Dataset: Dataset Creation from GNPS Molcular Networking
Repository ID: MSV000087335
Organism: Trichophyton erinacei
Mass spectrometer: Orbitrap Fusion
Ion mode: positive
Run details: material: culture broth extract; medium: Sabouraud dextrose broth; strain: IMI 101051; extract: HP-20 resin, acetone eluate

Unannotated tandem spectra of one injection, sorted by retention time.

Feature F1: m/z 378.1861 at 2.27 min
**LARGE, > 33 %** 312.1081, 360.1901, 361.1391
**MEDIUM, 8–33 %** 318.0691, 331.2161, 342.0821, 343.0400, 351.1590
**SMALL, ≤ 8 %** 211.1191, 233.0460, 236.1961, 237.0481, 282.1210, 306.2761, 330.1870, 332.1451, 348.1011, 362.0391

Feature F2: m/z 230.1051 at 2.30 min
**LARGE, > 33 %** 98.0751, 212.1301
**MEDIUM, 8–33 %** 74.9910, 100.1290, 108.0200, 110.1030, 128.1081, 152.1570, 170.1001, 182.0750, 183.0951, 184.1571, 185.1101, 186.1000, 194.1000, 200.0211, 202.0901, 213.0671

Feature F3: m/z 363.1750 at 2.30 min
**LARGE, > 33 %** 297.1181, 345.1350, 346.1161
**MEDIUM, 8–33 %** 195.2141, 315.1221, 327.1681, 335.1510, 344.1490
**SMALL, ≤ 8 %** 219.1961, 220.0841, 296.1151, 298.1721, 316.1241, 318.1911, 319.1020, 320.1001, 328.1501, 334.1871

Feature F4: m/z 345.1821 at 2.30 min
**LARGE, > 33 %** 297.1750
**MEDIUM, 8–33 %** 195.1211, 326.2361, 327.1381
**SMALL, ≤ 8 %** 230.1181, 296.2090, 298.1021, 309.1291, 316.1320, 317.1251, 328.1331

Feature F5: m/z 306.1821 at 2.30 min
**LARGE, > 33 %** 195.1190
**MEDIUM, 8–33 %** 196.1061, 261.1631, 289.1780, 290.1761
**SMALL, ≤ 8 %** 167.0981, 193.0741, 262.1620, 288.2090

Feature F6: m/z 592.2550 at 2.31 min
**LARGE, > 33 %** 250.0991, 556.1710, 573.2411, 574.1520, 575.1461
**MEDIUM, 8–33 %** 222.1400, 286.3121, 382.1110, 438.0171, 448.1471, 455.9731, 495.1671, 526.0340, 527.1860, 535.2811, 555.2510, 557.1671, 564.2220

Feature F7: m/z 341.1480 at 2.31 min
**LARGE, > 33 %** 293.1410, 322.0951, 323.1260
**MEDIUM, 8–33 %** 196.1311, 250.0340, 280.1211, 292.1741, 294.0820, 295.1230, 296.1460, 297.0301, 304.1500, 305.1190, 311.1691, 312.1341, 313.1141, 324.0540
**SMALL, ≤ 8 %** 298.0031

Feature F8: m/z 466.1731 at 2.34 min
**LARGE, > 33 %** 430.1660, 447.1170, 448.1941, 449.1790
**MEDIUM, 8–33 %** 261.1131, 319.1741, 322.1930, 376.1651, 389.1780, 400.2040, 418.0881, 419.1891, 421.1861, 429.1931, 431.1861, 450.1660
**SMALL, ≤ 8 %** 304.0930, 407.1250

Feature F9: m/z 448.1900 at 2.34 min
**LARGE, > 33 %** 261.1541
**MEDIUM, 8–33 %** 215.2601, 262.1400, 303.1411, 430.1811, 431.1781
**SMALL, ≤ 8 %** 304.2071, 371.1721, 404.1771, 412.2791, 413.1441

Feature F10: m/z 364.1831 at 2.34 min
**LARGE, > 33 %** 261.1620, 329.1381, 346.1251
**MEDIUM, 8–33 %** 199.0881, 217.1281, 262.0831, 304.2241, 305.2061, 330.0871, 347.1351
**SMALL, ≤ 8 %** 112.0580, 287.0750, 303.1580, 306.1811, 348.0291

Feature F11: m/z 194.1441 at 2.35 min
**LARGE, > 33 %** 166.1631, 167.1141
**MEDIUM, 8–33 %** 70.0440, 97.0981
**SMALL, ≤ 8 %** 98.1021, 125.1241, 165.1141

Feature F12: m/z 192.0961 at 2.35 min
**LARGE, > 33 %** 164.0241
**MEDIUM, 8–33 %** 109.0241, 146.0881, 163.0310, 174.0331
**SMALL, ≤ 8 %** 136.1631, 147.0450, 147.9940, 149.0831, 150.1060, 165.0441, 175.1691
